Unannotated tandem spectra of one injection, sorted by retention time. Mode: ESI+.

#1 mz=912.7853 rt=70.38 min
strong (>30%): 95.0844 109.0998 121.0997 135.1150 184.0708 589.5098 599.4940 613.5103 615.5266 627.5269
medium (5-30%): 93.0688 97.1000 107.0842 123.1153 149.1304 265.2493 601.5108 617.5424

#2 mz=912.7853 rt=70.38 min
strong (>30%): 615.5753 630.1489 634.7714 656.5518 894.9028 895.8583
medium (5-30%): 573.5624 627.8515 631.4139 633.6775 673.6202 674.6957 684.5045 729.1090 870.7988 876.1826 877.8893 880.2561

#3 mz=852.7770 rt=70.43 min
strong (>30%): 95.0844 109.0997 184.0706 549.4801 571.4610 575.4953 577.5095
medium (5-30%): 97.1000 121.0995 123.1152 135.1150 146.9796 149.1308 185.0743 265.2494 597.4760 599.4924 603.5262

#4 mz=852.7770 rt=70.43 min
strong (>30%): 571.5063 597.5231 599.5354 625.5672
medium (5-30%): 549.5295 573.5679 575.5341 577.5376 794.8555
weak (<5%): 543.5293 572.4969 598.5081 600.6147 603.6867

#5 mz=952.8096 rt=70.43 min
strong (>30%): 91.0531 93.0687 95.0844 97.1001 107.0843 109.0998 119.0841 121.0996 131.0839 133.0992 135.1150 306.0037 603.5231 604.5294 605.5323 652.5280 653.5322
medium (5-30%): 265.2493

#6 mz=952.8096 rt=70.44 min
strong (>30%): 935.8472
medium (5-30%): 574.5505 603.6507 604.6038 605.6511 651.5776 652.5739 653.5597 654.5935 917.9501 934.9510
weak (<5%): 464.3759 548.5092 602.6736 630.7181 631.6823 655.6299 892.6725

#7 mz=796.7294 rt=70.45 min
strong (>30%): 184.0706 523.4640 551.4949
medium (5-30%): 95.0844 97.1003 109.0999 211.2031 239.2327 495.4304
weak (<5%): 114.0793 123.1152 154.0022 413.1255 496.1609 549.4346 579.5281 617.5670 629.6197

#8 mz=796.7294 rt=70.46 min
strong (>30%): 737.6584 740.4729 778.4657 796.7239
medium (5-30%): 445.3086 545.6478 551.6279 589.6724 707.4196 739.2546 779.7887

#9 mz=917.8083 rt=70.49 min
strong (>30%): 917.8171
medium (5-30%): 635.5424 899.7913
weak (<5%): 589.7083 599.3960 611.5314 621.5623 627.7145 636.7493 637.6612 639.2576 647.5943 649.6989 651.6165 662.1164 823.5822 857.7784 901.0619

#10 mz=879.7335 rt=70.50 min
strong (>30%): 597.5951 599.5874 623.5972 625.6191
medium (5-30%): 575.6259 598.5647 600.5526 601.6409 624.5999 820.6836
weak (<5%): 571.5760 577.6170 603.7080 626.6092 651.6421 819.6932

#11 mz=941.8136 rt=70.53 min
strong (>30%): 923.5208 924.4996
medium (5-30%): 319.2622 613.8359 633.7150 645.4295 647.7087 658.5437 659.4529 660.7976 661.7879 671.6005 682.5384 685.8995 801.0492 877.9802 883.0463 883.9731

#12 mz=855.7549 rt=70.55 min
strong (>30%): 573.6681 575.4866 598.6495 599.5944 601.6912 837.9202
medium (5-30%): 551.6461 571.5327 572.3523 577.7870 600.6513 626.6560 627.7989 631.2819 673.7349 785.9192 820.3065 838.9047

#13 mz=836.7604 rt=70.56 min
strong (>30%): 537.4799 563.4951 577.5103
medium (5-30%): 95.0844 97.1000 109.0998 111.1157 123.1152 135.1150 137.1305 184.0705 239.2340 265.2485 549.4794 565.5107 591.5251
weak (<5%): 121.0993 151.1464

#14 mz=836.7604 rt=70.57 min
strong (>30%): 632.5225 718.5519 772.8016 778.4792 780.7782 782.8589 793.0681
medium (5-30%): 203.0661 557.6420 615.5017 653.5334 681.1833 762.2469

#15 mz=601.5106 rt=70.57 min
strong (>30%): 95.0845 109.0999 121.0997 123.1154 135.1151 601.5114
medium (5-30%): 93.0688 97.1001 107.0843 111.1155 133.0995 137.1307 149.1305 161.1305 163.1460 247.2388 263.2335 265.2493

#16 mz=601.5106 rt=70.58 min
strong (>30%): 263.1809 265.1941 319.2302 339.2847 527.5039 545.5156
medium (5-30%): 135.1004 149.0536 163.0600 175.0926 177.1086 245.1816 247.2393 301.3080 321.2850 337.3360 509.4918 583.6152

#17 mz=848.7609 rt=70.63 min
strong (>30%): 549.4799 551.4947 575.4952 577.5101
medium (5-30%): 95.0844 97.0999 109.0998 121.0995 123.1155 135.1149 137.1306 239.2334 263.2333 265.2488 313.2697 547.4607 603.5240
weak (<5%): 247.2367

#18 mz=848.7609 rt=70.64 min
strong (>30%): 549.5923 551.5433 575.4897 577.6180
medium (5-30%): 547.5205 603.6171 831.7195
weak (<5%): 523.5054 537.7623

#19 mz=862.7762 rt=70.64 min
strong (>30%): 563.4949 603.5257
medium (5-30%): 95.0844 97.1000 109.0998 111.1155 121.0995 123.1152 135.1150 247.2384 265.2488 549.4808 575.4954 577.5105 589.5098 591.5257
weak (<5%): 137.1305 565.5095

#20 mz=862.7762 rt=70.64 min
strong (>30%): 563.6066 603.5994
medium (5-30%): 575.5499 577.6026 589.5654 591.6584 845.7750
weak (<5%): 537.9420 549.6183 565.5251 605.5966 617.7530 844.9780

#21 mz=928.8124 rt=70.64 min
strong (>30%): 95.0843 109.0997 121.0996 123.1155 135.1150 184.0704 602.5168 603.5158 628.5284 629.5334 630.5435 631.5495
medium (5-30%): 97.1001 265.2508 601.5027 604.5275 605.5319 869.6241

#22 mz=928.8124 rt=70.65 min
strong (>30%): 911.8981
medium (5-30%): 601.6161 602.6400 603.6031 604.6766 605.6273 627.6024 628.6012 629.6207 630.6301 631.6099 893.8918 911.0004
weak (<5%): 599.5677 600.5838 869.7570

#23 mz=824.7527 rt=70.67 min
strong (>30%): 765.6379
medium (5-30%): 184.0491 493.2166 551.6381 552.5941 778.5459 784.9346 806.5879 807.5283 816.0525
weak (<5%): 351.1477 459.3370 571.4338 662.0917 726.7336 799.9878 817.1248 818.7047

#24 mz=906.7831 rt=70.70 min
strong (>30%): 623.5728 624.5374 625.5681 626.5824
medium (5-30%): 183.9986 597.6416 598.5706 599.5809 600.5879 601.6331 602.5721 622.6256 627.6616 649.6318 650.5844 651.5535 652.6273
weak (<5%): 628.6292

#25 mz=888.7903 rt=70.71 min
strong (>30%): 589.5104 590.5142 604.5295
medium (5-30%): 95.0844 97.1000 109.0998 121.0996 123.1152 135.1149 149.1303 184.0706 265.2489 266.2525 576.4985 592.5288 602.5142 603.5259 618.5446

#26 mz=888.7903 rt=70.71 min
strong (>30%): 561.5287 589.5480 590.6277 604.5729 872.7930
medium (5-30%): 311.2076 563.6457 573.6782 577.6134 592.6118 601.6485 602.6018 603.6455 607.4211 609.5568 618.6868 647.5954 871.8831

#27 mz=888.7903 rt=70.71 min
strong (>30%): 589.5108 603.5266
medium (5-30%): 95.0844 97.1001 109.0999 111.1155 121.0996 123.1153 135.1151 149.1305 184.0708 247.2388 251.2336 265.2491 575.4958 591.5261 601.5110 617.5424

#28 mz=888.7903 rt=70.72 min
strong (>30%): 589.5717 603.5947 871.8479
medium (5-30%): 561.5427 575.5268 591.6459 601.6613 617.6523
weak (<5%): 563.6034 590.3047 629.6176 853.9000 870.9092

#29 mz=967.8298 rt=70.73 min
strong (>30%): 563.3440 685.6320 910.8590 949.0388 950.0228 950.8083
medium (5-30%): 534.9860 574.4529 600.4667 659.6136 661.6244 683.2966 710.5786 718.0245 751.8950 862.0531 878.7749 908.0417

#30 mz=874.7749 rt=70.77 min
strong (>30%): 575.5660 577.5562 601.6276 857.8013
medium (5-30%): 549.5947 551.5731 573.5898 579.6043 603.6714 629.5842 839.7937
weak (<5%): 591.6418 605.6888

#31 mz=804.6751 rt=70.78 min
strong (>30%): 183.9795
medium (5-30%): 491.7815 549.4503 551.6246 577.3820 594.4586 604.8669 609.9474 709.1462 740.8657 746.4205 762.7235 786.5613 802.9795
weak (<5%): 197.9875 760.9004 775.3768 776.5540

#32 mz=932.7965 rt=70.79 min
strong (>30%): 623.5337 625.5791 626.5398 649.5568 650.5220 651.5977
medium (5-30%): 599.6304 600.5964 611.6394 621.5728 622.5138 624.5906 627.5541 652.6857 653.6442 675.6901 676.6779 915.8779

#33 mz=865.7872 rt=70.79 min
strong (>30%): 95.0843 109.0998 261.2175 289.2486 313.2480 564.4977 565.5010 566.5054 579.5161 591.5172 592.5208
medium (5-30%): 97.1000 121.0996 123.1151 135.1149 527.4742 578.5118 580.5204

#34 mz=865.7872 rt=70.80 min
strong (>30%): 535.5255 564.5769 565.5284 566.5474 578.5989 579.5423 580.5170 591.5613 592.5438 611.4985 847.8171 848.7675
medium (5-30%): 313.3255 577.6036 590.6133 593.5521 623.5868 637.6555

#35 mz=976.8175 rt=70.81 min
strong (>30%): 91.0531 93.0687 95.0844 105.0686 109.0998 119.0840 121.0995 131.0837 133.0994 135.1150 631.5567 649.5095 655.5565
medium (5-30%): 97.0999 107.0841 123.1152 203.1764 677.5399

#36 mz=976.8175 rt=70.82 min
strong (>30%): 631.5992 959.8773
medium (5-30%): 627.6001 629.6077 649.5511 655.5759 675.5895 677.6131
weak (<5%): 293.2477 311.2881 339.2656 603.6077 651.6982 653.6291 657.7007 941.9990 959.0400

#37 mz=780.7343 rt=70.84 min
strong (>30%): 656.1171 721.7638 725.1179 762.7932 763.8999
medium (5-30%): 463.1533 576.8094 683.3490 754.9922 755.8597

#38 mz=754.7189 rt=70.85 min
strong (>30%): 392.4502 481.5435 509.5822 537.6110 613.6937 695.6067 696.8191 736.8464 737.7440
medium (5-30%): 364.2562 393.3688 427.4633 495.4903 712.5924 720.8119 722.0223 735.7808 738.8862

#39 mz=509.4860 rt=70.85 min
strong (>30%): 95.0844 97.1000 109.0999 211.2026 450.9713 509.4893
medium (5-30%): 99.1157 111.1154 113.1306 123.1152 137.1308 229.2141 269.2434 273.9738 366.8809 398.7008
weak (<5%): 289.7479 290.1664

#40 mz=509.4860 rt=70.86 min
strong (>30%): 225.2223 281.3494
medium (5-30%): 109.1378 113.1383 141.1048 165.1500 169.1846 179.1576 211.2429 263.3145 269.2754 282.2839 291.3143 324.3459 451.2217
weak (<5%): 153.1488 263.9612 279.0469

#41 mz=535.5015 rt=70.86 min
strong (>30%): 95.0843 97.1000 111.1154 535.5094
medium (5-30%): 109.0998 121.0995 123.1155 125.1309 135.1149 137.1307 149.1307 211.2033 219.2077 237.2181 295.2588
weak (<5%): 93.0685 107.0848 151.1460

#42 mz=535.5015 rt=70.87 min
strong (>30%): 281.2703 307.2871
medium (5-30%): 121.0547 135.1329 137.1667 141.0662 149.1435 177.1827 179.0369 181.0986 193.1788 195.2127 205.2201 211.2444 225.2723 237.2128 239.1591 517.5393

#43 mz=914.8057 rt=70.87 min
strong (>30%): 95.0845 97.1001 109.0999 121.0997 123.1153 135.1151 184.0708
medium (5-30%): 93.0688 107.0843 111.1155 133.0995 137.1307 149.1305 163.1460 265.2488 601.5107 615.5267 617.5419

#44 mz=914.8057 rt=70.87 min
strong (>30%): 301.1900 583.7275 587.5168 603.7548 617.7849 628.6740 630.6134 631.6432 633.5637 647.6217 753.7257 879.8982 883.1443 896.8029 897.8618
medium (5-30%): 555.6874 571.5627 905.6484

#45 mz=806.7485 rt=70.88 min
strong (>30%): 456.4606 747.5912 788.8416
medium (5-30%): 184.0783 184.9872 463.9961 511.5105 521.2776 524.4753 561.8564 580.7856 612.5846 626.8207 771.1356 775.0985 785.9008 790.5759
weak (<5%): 804.2350

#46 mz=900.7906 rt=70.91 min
strong (>30%): 577.5937 601.5625 627.5831 883.8224
medium (5-30%): 551.5583 575.6245 599.4841 603.6620 605.6208 865.9163
weak (<5%): 315.2948 573.5417 579.5517 629.7065 631.6928 655.7140 884.6754

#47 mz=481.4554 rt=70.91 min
strong (>30%): 141.1253 169.1106 183.1312 225.1315 263.2888 281.2329 309.3773
medium (5-30%): 109.0302 113.1119 127.1485 137.0975 155.1267 197.1498 241.1583 253.2853 291.2623 297.2549 463.3376

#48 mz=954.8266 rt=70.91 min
strong (>30%): 95.0844 109.0998 121.0997 123.1153 135.1151 265.2495 604.5303 605.5323 654.5447 655.5490
medium (5-30%): 91.0531 93.0688 97.1000 107.0843 133.0993 266.2522 603.5255 653.5370

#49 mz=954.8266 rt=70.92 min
strong (>30%): 937.9188
medium (5-30%): 603.6649 604.6084 605.6109 653.6815 654.6440 655.6556 919.8962 937.2067
weak (<5%): 602.7023 627.6561 629.7174 631.6624 656.7034 657.6331 671.5971 673.6241

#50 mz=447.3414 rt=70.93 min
strong (>30%): 141.1509 289.1561 429.2515 430.1829
medium (5-30%): 99.1042 133.1296 171.0058 204.1814 232.2619 241.2993 373.2249 388.4371 389.1948 390.4307 391.2271 419.2014 430.8045 438.4454

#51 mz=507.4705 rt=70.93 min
strong (>30%): 97.1000 111.1154
medium (5-30%): 95.0843 109.0998 121.1003 123.1149 125.1308 135.1151 137.1306 183.1716 507.4688
weak (<5%): 149.1306 187.1297 243.0156 335.3570 348.7990 439.1819 453.9269

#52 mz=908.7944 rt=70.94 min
strong (>30%): 184.0707 315.2639
medium (5-30%): 95.0844 109.0998 121.0994 185.0743 203.1764 217.1921 297.2537 313.2702 339.2849 371.2896 577.5110 625.5085 627.5240 653.5407
weak (<5%): 133.0991 189.1612

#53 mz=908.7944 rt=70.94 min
strong (>30%): 577.5986 625.6191 627.4725 653.6433 891.9160 892.9557
medium (5-30%): 297.2946 315.2276 339.3354 371.3200 557.2157 579.6241 596.3483 597.6147 598.7347 626.6455 629.5514 654.6243

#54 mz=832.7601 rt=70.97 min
strong (>30%): 184.0973 550.5944 580.1495 815.8564
medium (5-30%): 184.9503 329.2414 339.3878 478.4116 490.4196 547.2732 576.3868 594.8573 703.0200 705.6428 709.7970 776.6335 791.2852 805.6232

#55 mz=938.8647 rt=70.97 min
strong (>30%): 91.0531 95.0843 97.1000 105.0686 109.0997 119.0844 121.0997 123.1152 133.0990 135.1151 184.0707 203.1769 591.5266 617.5405
medium (5-30%): 93.0686 107.0843 201.1613 339.2835

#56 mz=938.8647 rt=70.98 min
strong (>30%): 606.6340 607.6408 609.6561 610.6390 631.6288 632.6952 633.5269 634.6653 655.6871 656.5903 657.7842 659.4409 660.7053 685.1840 903.9479 920.0458 920.9738 921.7816

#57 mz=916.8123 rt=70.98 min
strong (>30%): 95.0844 109.0999 121.0997 184.0708 602.5146 603.5183 616.5294 617.5349 618.5449 619.5483
medium (5-30%): 97.1001 123.1154 135.1152 149.1305 265.2500 591.5181 615.5265 631.5477

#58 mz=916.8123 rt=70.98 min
strong (>30%): 616.6079 633.5804 661.6816 899.8575
medium (5-30%): 589.0219 590.6068 591.5773 602.4954 603.5408 604.6292 615.7158 617.6806 619.8135 629.6261 635.6707 881.8905 898.9061 900.8978

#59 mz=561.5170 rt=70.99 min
strong (>30%): 95.0843 97.0999 111.1153 561.5196
medium (5-30%): 109.0997 121.0995 123.1152 125.1308 135.1148 137.1305 149.1305 237.2175 263.2337
weak (<5%): 93.0686 107.0841 163.1460 219.2067 245.2231

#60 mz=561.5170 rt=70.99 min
strong (>30%): 245.2693 263.1866 281.3012 289.2433 307.3124 319.3475
medium (5-30%): 121.0444 123.1389 135.0942 137.0584 177.1842 219.2180 225.2405 237.1730 301.2929 305.2649 321.3436 333.2542

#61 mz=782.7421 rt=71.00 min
strong (>30%): 184.0707
medium (5-30%): 146.9799
weak (<5%): 118.9352 124.9987 137.0749 154.9296 176.9170 269.1423 373.6721 398.9037 566.8919 684.8006

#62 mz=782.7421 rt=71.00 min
strong (>30%): 723.6481
medium (5-30%): 183.9776 300.2545 465.3713 466.4637 499.4381 500.3434 522.5554 540.5080 604.5271 658.6218 729.7985 752.9935 764.9796
weak (<5%): 282.2487 639.5122 690.8693 763.9023

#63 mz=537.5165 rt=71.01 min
strong (>30%): 95.0843 97.1000 109.0998 149.0427 281.2920 282.2748 299.0585 299.3017 300.0576
medium (5-30%): 111.1151 123.1153 137.1303 239.2345 281.0467 282.0475 284.9558 297.2750 416.0325

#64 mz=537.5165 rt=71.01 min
strong (>30%): 225.2149 281.2578
medium (5-30%): 113.0762 123.0845 127.0584 137.1511 155.1583 207.0710 239.2331 263.3275 265.2941 283.1768 403.2087 446.2917 519.2796 523.1373 527.3510 528.3179

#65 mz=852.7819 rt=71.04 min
strong (>30%): 184.0705 552.4979 553.5012 578.5143 579.5167
medium (5-30%): 95.0844 96.0876 97.0999 109.0997 123.1152 137.1304 239.2329 240.2369 265.2488 266.2524 551.4944 577.5101
weak (<5%): 124.1186

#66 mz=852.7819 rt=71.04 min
strong (>30%): 552.5293 553.5231 578.5667 579.5706
medium (5-30%): 551.5367 577.5648 607.6229 793.6478 835.7948
weak (<5%): 524.5161 525.4912 550.5012 580.5907 606.5863

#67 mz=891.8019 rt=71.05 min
strong (>30%): 184.0705
medium (5-30%): 95.0842 109.0999 121.0995 131.0839 313.2480
weak (<5%): 97.0999 123.1160 145.0992 173.1302 182.1294 201.1634 260.7935 314.2509 441.3784 664.3430 759.6519 862.6661

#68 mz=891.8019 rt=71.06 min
strong (>30%): 561.5938 562.4905 564.6647 576.5497 610.5889 611.6294 612.6174 638.5240 650.6251 651.5825 652.6167 833.5938 874.6283
medium (5-30%): 313.2938 597.6149 623.5701 636.6648 649.4894

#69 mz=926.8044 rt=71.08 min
strong (>30%): 95.0843 203.1764 339.2845 341.3005 605.5418
medium (5-30%): 91.0531 105.0685 109.0998 117.0684 119.0840 121.0995 131.0838 133.0993 135.1149 269.2226 287.2329 625.5091 627.5248

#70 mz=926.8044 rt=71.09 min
strong (>30%): 605.5769 909.8043
medium (5-30%): 287.1979 577.5783 579.6138 603.6788 625.5453 627.5417 653.5961
weak (<5%): 269.1755 339.2286 341.3584 599.6072 629.4951 891.8943

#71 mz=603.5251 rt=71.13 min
strong (>30%): 95.0845 97.1002 109.1000 121.0998 135.1152 265.2495 603.5273
medium (5-30%): 93.0689 107.0844 111.1157 123.1155 137.1309 149.1307 163.1462 165.1618 247.2390 266.2529
weak (<5%): 139.1101

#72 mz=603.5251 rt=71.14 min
strong (>30%): 265.1929
medium (5-30%): 135.0480 149.1367 247.2030 321.2581 339.2700 529.5193
weak (<5%): 151.1120 163.1873 165.1244 177.0897 266.1247 303.2880 511.5631 547.5394

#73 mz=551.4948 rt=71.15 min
strong (>30%): 95.0843 109.0998 239.2334 551.4948
medium (5-30%): 97.1000 111.1154 123.1152 137.1305 151.1460 221.2232
weak (<5%): 93.0686 121.0995 125.1308 165.1615 179.1770 211.2031 495.2599

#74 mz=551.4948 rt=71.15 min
strong (>30%): 239.1977
medium (5-30%): 123.0455 137.0687 151.1466 165.1899 221.1654
weak (<5%): 125.1040 211.1404 267.3108 295.3233

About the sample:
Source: Homo sapiens
Instrument: LTQ Orbitrap Velos
Preparation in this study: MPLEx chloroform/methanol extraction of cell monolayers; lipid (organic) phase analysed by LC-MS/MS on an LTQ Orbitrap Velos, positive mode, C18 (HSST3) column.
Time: 7 h
Method: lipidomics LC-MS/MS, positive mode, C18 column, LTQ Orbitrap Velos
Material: cultured lung cells, lipid extract
Extract: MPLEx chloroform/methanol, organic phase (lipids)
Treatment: pandemic H1N1 influenza virus (Cal04)
Strain: Calu-3
Study: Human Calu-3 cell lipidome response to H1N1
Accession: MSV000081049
